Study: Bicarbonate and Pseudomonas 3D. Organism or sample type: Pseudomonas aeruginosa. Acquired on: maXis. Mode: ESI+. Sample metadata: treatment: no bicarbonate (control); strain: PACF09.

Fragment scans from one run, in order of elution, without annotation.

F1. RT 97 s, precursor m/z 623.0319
540.004 999
623.030 911
558.014 391
393.971 292
541.011 241
349.967 199
477.001 193
315.947 178
477.989 178
186.964 175
405.853 175
74.061 172
371.045 172
167.935 169
316.930 169
334.936 165
206.962 147
538.091 147
415.981 132
435.977 132
455.987 132
463.946 132
525.754 132
289.946 129
291.033 129
353.951 129
600.559 129
371.972 126
373.953 126
348.193 123
560.038 123
158.962 120
331.949 120
456.122 117
540.084 117
346.789 114

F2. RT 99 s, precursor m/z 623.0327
623.032 999
540.005 533
125.995 408
558.025 377
477.990 355
112.054 328
541.004 315
267.969 311
455.994 311
283.166 289
99.992 262
288.935 262
475.996 257
352.957 253
332.953 249
455.312 249
466.782 244
184.018 240
287.969 240
330.961 235
339.165 235
397.871 235
102.053 231
440.771 231
183.008 217
212.918 204
248.920 204
391.970 191
535.369 186
280.107 182
620.326 182
320.966 178
336.936 178
351.965 178
527.237 178
265.939 173

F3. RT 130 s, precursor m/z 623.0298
623.026 999
540.003 733
289.939 452
393.970 452
312.013 428
558.018 428
477.990 390
111.114 328
292.936 276
386.933 276
438.987 257
189.120 252
454.727 252
477.144 247
566.713 247
148.829 243
313.218 243
351.953 238
396.960 233
480.850 219
505.029 219
206.965 214
366.864 214
489.058 209
579.100 209
402.811 205
416.948 200
453.990 200
456.002 200
471.050 200
265.239 195
382.967 195
528.049 195
226.975 190
310.988 190
415.995 190

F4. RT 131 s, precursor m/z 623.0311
623.027 999
540.006 620
393.974 393
455.978 353
453.008 301
457.988 284
552.569 279
248.989 275
413.978 271
477.984 262
415.970 257
375.019 253
331.945 240
342.244 240
306.946 235
413.271 235
476.003 222
357.134 218
478.065 218
205.110 214
246.995 209
297.060 209
353.956 209
334.936 205
558.010 205
463.098 201
185.949 196
531.197 196
584.174 196
359.998 192
371.240 192
541.009 192
341.222 179
516.841 179
351.969 174
410.153 174

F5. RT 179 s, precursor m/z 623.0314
540.003 999
455.985 908
477.987 848
393.961 787
540.787 787
375.881 757
308.173 737
491.267 727
127.093 706
415.976 706
143.075 686
495.125 676
297.804 656
395.967 656
274.898 646
189.083 636
413.962 605
341.075 595
395.046 595
442.263 595
290.932 575
359.199 575
475.738 575
336.163 565
482.216 565
336.878 555
248.920 545
542.010 535
97.028 525
511.257 525
391.238 514
458.835 514
509.533 514
260.162 505
528.173 485
530.876 485

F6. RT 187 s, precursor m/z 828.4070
488.198 999
489.198 688
828.408 509
243.156 288
587.269 273
341.215 270
471.192 228
683.380 185
242.149 177
490.210 162
189.087 155
358.310 155
391.142 149
681.363 149
343.292 141
565.190 141
102.076 138
470.265 138
642.477 138
313.158 136
501.261 136
673.702 136
488.293 134
261.748 130
258.104 126
486.358 126
547.143 126
671.300 124
569.257 121
185.085 119
276.112 119
746.799 119
259.089 117
507.309 117
545.340 117
374.122 115

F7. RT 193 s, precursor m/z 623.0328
540.009 999
623.030 944
377.015 560
413.720 456
539.973 434
519.529 406
227.116 395
384.408 390
505.860 379
155.087 351
414.980 351
120.082 346
534.671 346
127.088 341
286.185 341
514.066 341
254.144 329
283.133 329
342.244 329
462.154 324
187.995 318
548.800 318
338.032 313
620.886 313
121.086 307
427.482 307
311.174 302
536.621 302
197.097 297
226.161 297
508.905 291
558.008 291
339.169 286
169.050 280
330.993 280
611.290 280

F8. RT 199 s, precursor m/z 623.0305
623.032 999
540.006 742
214.115 308
110.071 287
455.994 287
541.046 283
236.133 274
102.076 270
248.977 266
208.992 261
323.217 257
324.022 257
433.068 257
208.010 249
499.674 249
328.931 245
352.170 245
86.058 240
105.988 240
225.098 240
326.847 240
285.942 236
171.074 232
273.980 232
336.952 232
477.999 232
127.095 228
568.062 228
290.959 224
496.006 224
168.087 219
370.953 219
421.106 219
488.078 219
543.522 219
585.770 219

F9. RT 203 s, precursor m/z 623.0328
455.982 999
477.981 891
415.964 792
427.933 774
246.998 675
580.312 666
155.082 630
328.081 612
363.870 612
341.112 594
541.022 585
183.151 567
279.126 567
226.978 540
300.061 540
393.957 540
495.917 531
550.738 522
590.127 522
224.094 513
213.136 504
291.929 495
413.978 495
431.977 495
320.169 486
360.032 486
378.448 486
359.180 477
391.946 477
395.978 477
448.904 477
181.059 468
254.163 468
361.780 468
145.091 459
254.109 459

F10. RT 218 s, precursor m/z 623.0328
540.003 999
623.038 758
477.981 652
349.118 602
248.983 538
324.226 510
331.167 503
289.945 482
331.960 482
486.069 461
331.087 454
424.958 454
382.183 447
232.101 432
136.071 411
341.939 411
559.019 404
134.999 397
396.972 397
602.008 397
393.968 390
518.008 390
330.939 368
341.248 368
440.492 368
557.989 368
267.927 361
140.069 354
271.999 340
325.121 340
351.974 340
447.247 340
306.003 333
541.199 333
314.056 326
428.226 326

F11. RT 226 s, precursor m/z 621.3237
540.003 999
320.122 829
120.080 755
405.213 733
328.197 688
258.140 674
314.959 651
477.991 570
189.120 525
203.086 525
218.133 525
621.329 511
150.063 503
319.089 481
287.953 474
212.089 459
227.168 459
271.957 459
188.146 444
225.155 444
455.991 444
279.103 429
407.236 422
185.166 414
538.359 414
188.063 407
342.652 407
408.986 407
247.930 400
344.948 400
235.252 392
263.103 392
289.134 392
412.980 385
415.975 385
566.231 385

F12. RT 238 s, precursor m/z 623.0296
623.030 999
540.009 877
442.823 326
155.072 313
559.035 313
225.164 305
342.273 301
301.040 292
253.754 288
477.982 284
184.988 275
340.202 275
254.138 271
182.890 262
276.936 258
330.202 258
447.264 246
546.483 246
215.026 241
272.934 241
558.018 241
401.862 237
541.003 233
619.045 233
194.122 229
340.096 229
439.050 229
143.120 224
475.993 224
369.209 216
373.058 216
423.852 216
295.134 212
607.526 212
294.741 208
376.973 208

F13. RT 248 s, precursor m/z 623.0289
623.035 999
540.014 629
557.999 629
309.151 428
541.032 370
103.002 348
98.983 344
334.911 330
363.923 312
410.004 294
89.062 286
121.923 286
266.994 286
477.987 281
208.980 268
457.869 268
110.073 263
603.779 263
353.025 250
455.981 250
494.091 245
341.226 236
485.136 236
469.012 232
591.727 232
288.921 228
331.952 228
289.939 223
333.954 219
413.982 219
412.067 214
295.185 210
472.989 210
416.952 201
319.668 192
415.975 192

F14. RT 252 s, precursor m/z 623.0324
578.308 999
294.837 964
152.059 836
304.943 801
554.968 801
395.014 743
493.336 743
478.983 732
623.035 732
410.890 697
428.131 674
176.036 650
313.004 650
477.995 650
375.970 639
486.227 639
133.086 627
484.935 627
373.965 604
541.009 604
558.036 604
369.729 592
86.095 581
291.939 581
312.884 569
591.393 546
369.053 534
548.944 534
239.100 523
272.121 523
229.097 511
353.963 511
393.964 511
575.878 511
524.097 500
317.773 488

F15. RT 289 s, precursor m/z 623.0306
541.014 999
623.032 883
540.003 644
616.990 627
124.081 561
195.065 553
558.023 553
523.401 537
221.138 528
319.139 528
211.089 520
269.941 520
461.133 512
227.965 504
593.009 504
342.001 487
493.310 487
292.008 479
395.975 479
415.959 471
331.951 462
354.936 462
509.242 454
518.280 446
182.979 438
292.943 438
397.020 438
455.985 438
275.040 421
299.057 421
328.968 413
287.083 405
619.980 405
621.332 405
476.003 396
247.133 388

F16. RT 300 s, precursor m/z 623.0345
540.014 999
558.023 999
623.030 889
541.017 821
281.129 652
245.938 618
283.256 618
306.260 576
264.997 567
287.117 559
290.149 550
167.109 525
501.061 508
470.968 491
477.977 482
238.120 466
287.939 466
620.297 466
334.398 457
297.914 449
87.992 432
329.036 432
347.015 423
352.894 415
444.896 415
493.159 415
560.211 415
353.141 406
340.980 398
520.304 398
360.172 389
399.177 389
481.134 389
335.104 381
393.952 381
528.991 381

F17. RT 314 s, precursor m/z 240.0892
194.083 999
195.092 627
193.076 568
180.065 472
179.063 331
159.066 242
184.083 235
167.069 227
168.077 220
182.079 175
180.970 139
192.069 134
99.089 119
110.002 109
207.059 109
170.085 104
181.071 104
166.062 100
172.194 98
196.102 98
197.088 98
96.085 96
153.055 95
156.079 95
169.065 95
200.111 95
93.068 91
128.054 90
226.072 88
140.050 87
170.061 85
225.062 85
124.900 83
91.057 80
105.067 80
144.066 80

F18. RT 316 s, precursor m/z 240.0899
194.083 999
193.075 869
195.090 398
180.065 330
192.069 305
159.068 292
168.075 217
179.061 213
183.069 197
184.078 190
196.092 166
198.093 160
172.075 146
166.068 120
226.070 115
154.054 113
211.077 111
112.090 109
77.036 107
160.076 107
89.018 106
182.060 104
198.069 102
81.069 99
186.087 97
185.084 93
90.902 90
152.084 90
119.084 86
170.059 86
206.933 86
148.085 85
51.014 81
173.084 79
223.066 77
130.061 76

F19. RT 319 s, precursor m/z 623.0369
540.008 999
205.960 916
478.996 791
620.535 739
300.920 728
444.896 728
164.917 697
410.041 687
330.965 676
477.976 655
437.070 604
457.006 604
293.130 593
445.907 593
251.032 583
592.143 583
606.997 583
318.911 562
455.983 562
475.999 541
331.964 531
448.930 531
275.195 520
347.171 520
269.935 510
393.061 500
470.830 500
369.026 489
285.963 479
372.199 479
522.006 479
198.909 468
373.051 468
151.983 458
579.189 458
412.915 447

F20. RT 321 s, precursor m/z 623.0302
623.034 999
540.013 951
350.036 645
405.152 532
373.899 524
391.022 508
274.829 500
373.965 500
393.976 500
415.973 492
502.309 492
151.954 484
351.991 475
241.071 443
189.073 435
301.009 435
369.034 435
351.959 427
478.000 427
313.943 419
458.754 419
457.993 403
335.253 387
541.024 387
305.099 379
491.034 379
436.795 371
437.007 371
521.166 371
558.024 371
602.012 371
331.957 363
473.071 363
495.338 363
367.882 355
496.050 355

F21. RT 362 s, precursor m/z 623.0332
540.027 999
437.223 548
244.099 518
543.194 496
267.251 488
323.221 481
243.122 473
265.003 473
305.200 458
602.271 451
286.935 436
295.148 428
134.052 421
495.082 406
413.081 398
475.983 391
377.089 383
433.880 383
623.029 383
265.126 368
308.882 368
265.198 360
330.058 360
304.142 353
312.986 353
354.944 353
381.906 353
482.823 353
455.991 346
297.132 338
393.966 338
476.016 338
541.006 338
227.212 331
290.183 331
334.933 331

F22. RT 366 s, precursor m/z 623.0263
623.027 999
540.003 811
297.324 650
136.062 531
354.764 503
359.018 482
477.973 468
204.971 461
331.956 454
575.101 454
340.096 440
283.230 426
164.919 412
330.990 412
281.983 398
393.045 398
497.012 398
605.358 398
385.188 391
511.968 391
559.022 391
354.970 384
371.176 384
450.988 384
345.115 377
394.307 377
589.288 377
337.272 363
476.988 363
309.973 356
325.200 349
340.826 349
539.226 349
256.899 342
335.104 342
337.163 342

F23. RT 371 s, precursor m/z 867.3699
453.166 999
454.169 394
455.168 140
456.168 40
454.227 31
453.467 29
450.890 23
789.156 22
184.072 22
699.862 21
696.983 21
207.992 21
433.470 20
358.160 20
581.223 20
287.133 20
437.191 19
630.617 19
392.123 19
452.179 19
454.981 18
549.769 18
598.005 18
750.966 17
485.723 17
526.142 17
668.646 17
708.016 17
832.279 17
373.834 16
441.803 16
456.738 16
607.565 16
389.844 16
438.191 16
177.012 16

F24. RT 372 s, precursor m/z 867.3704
453.166 999
454.168 276
437.184 153
455.168 111
453.867 89
271.190 75
605.538 73
690.919 72
571.298 71
635.157 71
463.227 68
378.100 66
480.232 66
673.120 66
685.345 66
305.721 63
361.160 63
449.191 63
567.148 63
680.945 62
713.919 62
588.809 61
621.064 61
640.866 61
302.090 60
509.174 58
207.990 57
417.070 57
564.902 56
674.797 56
260.098 55
636.997 55
718.787 55
456.474 54
660.089 54
389.192 52

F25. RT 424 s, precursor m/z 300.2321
300.231 999
159.069 486
172.076 356
185.085 182
184.074 153
91.055 84
97.062 79
95.082 76
110.104 71
186.112 70
118.062 68
160.075 68
173.082 65
119.080 64
295.728 64
93.069 60
126.952 57
181.035 56
133.103 55
191.074 55
287.157 54
298.322 54
245.196 51
158.054 50
268.073 50
186.102 48
200.071 48
203.097 47
284.019 47
298.216 47
242.161 46
253.216 46
179.072 44
298.250 44
227.895 42
231.142 42

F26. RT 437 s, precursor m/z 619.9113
166.089 999
617.207 669
428.325 576
117.092 567
351.203 559
579.131 559
321.202 550
309.196 542
166.042 533
199.131 525
275.208 491
429.304 491
283.023 483
317.210 483
363.147 483
365.267 483
377.207 483
188.110 474
291.193 474
334.205 474
175.093 466
213.232 457
361.153 457
487.266 457
254.141 449
311.195 449
333.192 449
123.120 440
144.071 440
337.196 440
375.204 440
226.114 432
310.197 432
342.318 432
350.289 432
351.242 432

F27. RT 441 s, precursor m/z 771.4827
771.485 999
627.539 197
347.271 172
306.187 158
164.004 152
591.973 152
632.570 146
769.684 146
247.202 142
411.059 131
184.075 129
515.076 125
567.561 123
117.983 119
311.083 119
321.091 119
195.000 117
327.189 115
405.237 115
255.137 113
292.232 107
261.257 105
306.100 100
383.792 98
117.088 96
471.111 96
628.539 96
503.311 94
439.037 92
760.041 92
133.082 90
174.077 90
220.184 90
693.085 90
553.055 88
164.940 86

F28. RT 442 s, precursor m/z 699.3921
699.388 999
315.101 336
184.071 242
211.133 242
348.238 213
369.225 196
224.098 188
343.138 182
429.198 176
374.140 171
554.325 171
169.044 165
420.002 165
476.150 165
602.690 165
264.234 159
408.289 159
307.225 157
322.236 157
393.341 157
429.399 157
221.052 151
299.160 148
345.174 148
392.309 148
587.295 148
333.112 145
655.196 145
164.930 142
339.276 142
365.115 142
603.530 142
407.268 140
270.219 134
325.104 134
335.118 134

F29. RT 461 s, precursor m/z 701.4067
701.409 999
184.074 520
315.101 206
409.295 190
410.296 163
555.351 162
129.061 147
503.251 131
211.130 110
407.214 86
335.253 78
128.078 76
131.874 74
401.225 73
424.069 72
165.111 71
316.193 69
349.244 69
121.099 68
123.120 68
169.044 68
217.180 68
343.216 65
396.240 65
588.800 65
289.219 62
309.249 62
532.288 60
633.765 60
85.100 59
587.310 59
184.113 58
465.806 58
668.419 58
391.211 57
599.508 57

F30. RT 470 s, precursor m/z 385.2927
385.293 999
324.330 152
293.246 150
293.133 134
341.289 124
162.093 122
95.083 120
331.203 115
259.176 110
266.059 108
105.066 106
185.053 101
221.191 101
135.969 99
109.101 95
157.101 94
213.243 92
219.209 92
260.127 92
325.321 92
174.048 90
192.983 88
350.285 88
382.434 87
181.099 81
378.217 81
339.188 80
265.154 76
334.282 76
383.255 72
184.072 71
91.052 65
289.266 65
226.212 64
355.221 60
163.112 58

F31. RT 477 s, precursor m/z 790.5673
184.074 999
605.548 368
606.550 171
607.555 169
352.291 164
604.539 162
185.072 156
158.917 152
525.541 152
180.901 146
273.227 146
327.232 144
421.266 144
537.236 144
538.391 138
133.084 134
186.075 130
421.062 130
788.622 130
122.950 127
519.534 127
331.171 123
589.804 123
59.941 121
150.995 117
373.293 117
135.115 115
137.133 115
480.232 115
573.320 115
603.531 115
498.156 113
569.257 113
492.824 111
787.594 111
333.726 109

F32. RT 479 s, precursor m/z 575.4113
575.411 999
347.248 155
163.152 137
305.213 133
149.023 113
291.228 101
340.250 98
202.062 97
147.127 92
175.109 92
333.246 92
191.107 89
133.087 88
327.218 88
205.109 86
279.100 86
335.245 85
394.209 85
134.091 83
140.140 83
379.175 83
149.129 81
293.235 79
322.243 78
247.120 76
307.183 75
523.224 75
265.265 73
229.115 70
305.114 70
277.207 69
301.137 69
309.200 69
293.198 67
209.121 66
224.169 66

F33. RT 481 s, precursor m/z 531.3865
531.388 999
473.210 111
166.096 102
291.231 102
189.155 101
97.062 93
188.066 93
197.192 93
215.256 90
225.143 88
349.229 88
486.292 88
528.543 88
148.987 85
197.016 85
231.090 85
395.026 85
398.403 85
206.991 82
341.307 79
443.317 79
266.082 77
322.210 77
479.234 76
343.222 74
390.676 74
513.286 74
525.563 74
259.019 71
454.964 71
485.320 71
206.002 70
347.260 70
212.243 67
424.196 67
107.047 65

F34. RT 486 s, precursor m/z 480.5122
480.512 999
165.080 148
451.248 144
232.983 140
319.007 138
123.118 135
209.075 133
256.304 125
257.154 125
359.248 123
255.293 121
282.314 119
187.138 117
241.281 117
188.154 115
223.961 115
223.907 113
256.261 113
290.898 110
203.176 108
221.960 108
89.058 106
183.122 104
197.167 104
254.135 104
285.298 104
437.128 104
451.094 100
101.070 98
227.215 98
397.259 98
169.099 96
215.172 94
223.093 94
143.111 92
226.066 92

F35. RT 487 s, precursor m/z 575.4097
575.411 999
248.205 206
177.111 191
341.226 160
321.251 152
315.184 147
297.238 143
335.213 143
435.102 141
402.452 139
277.181 134
337.261 134
389.204 132
477.261 130
148.085 128
247.202 128
89.061 126
533.279 126
127.144 124
478.291 124
107.045 121
221.200 121
335.074 121
526.917 121
276.992 119
291.229 119
147.078 117
234.125 117
295.192 117
336.830 117
279.206 115
300.203 115
323.221 115
363.275 115
403.238 113
363.946 111

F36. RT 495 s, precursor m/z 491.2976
491.297 999
158.970 166
191.027 121
237.951 119
283.213 114
165.111 110
365.970 110
489.363 110
291.974 105
388.197 105
136.939 102
171.996 100
202.955 100
333.290 100
229.088 98
270.311 98
207.131 96
164.929 94
194.896 94
348.223 94
389.342 94
171.113 93
397.126 91
475.387 91
355.172 89
280.117 87
219.167 85
270.245 85
447.275 85
317.801 84
364.272 84
268.194 82
190.061 80
240.078 80
338.306 80
446.297 80

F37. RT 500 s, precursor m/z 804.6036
184.073 999
133.087 566
788.565 268
265.165 244
661.611 185
787.580 177
177.111 171
422.250 151
804.611 147
383.193 143
126.051 139
405.257 133
185.073 131
421.225 127
802.672 125
502.535 123
85.100 121
504.194 119
117.093 117
450.363 117
264.260 115
366.168 115
403.087 115
175.101 113
291.190 113
363.249 113
464.190 113
573.086 113
126.004 111
178.115 111
271.118 111
325.147 109
186.076 107
205.148 107
410.025 107
449.010 107

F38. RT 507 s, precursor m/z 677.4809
677.479 999
351.251 318
378.329 280
347.256 228
349.273 191
350.270 182
349.233 180
379.354 171
169.195 164
99.046 162
155.183 160
319.253 145
90.064 142
264.268 138
378.383 136
337.298 134
85.923 131
185.080 129
227.204 129
296.211 129
257.109 127
267.127 127
209.075 123
378.263 123
323.075 120
333.149 120
352.251 120
211.127 118
448.977 118
632.626 118
200.173 116
321.245 116
367.230 116
378.012 116
425.852 116
302.256 112

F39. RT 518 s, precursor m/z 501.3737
501.376 999
335.206 152
85.100 114
307.267 114
83.087 108
381.825 100
362.189 91
209.231 89
301.745 87
202.039 86
340.331 86
310.026 84
423.844 83
149.130 81
291.183 81
185.009 79
317.249 78
123.124 76
221.153 76
275.172 76
107.084 75
235.127 75
259.083 75
335.293 75
447.142 75
361.320 73
381.184 73
204.115 71
195.171 68
207.077 67
416.316 67
286.094 65
357.202 65
389.252 64
434.961 64
164.925 62

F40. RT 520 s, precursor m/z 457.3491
457.350 999
95.088 116
226.957 79
86.098 77
218.115 76
319.189 76
287.030 67
302.827 63
455.270 63
179.139 62
233.129 62
441.219 58
354.352 56
399.205 55
335.289 54
407.312 54
319.254 52
144.076 51
333.164 51
165.108 50
273.257 50
400.282 50
436.468 50
261.132 49
437.519 49
322.232 47
421.054 47
352.320 46
369.352 46
109.097 45
258.284 45
279.233 45
439.292 45
455.495 44
431.259 43
290.099 41
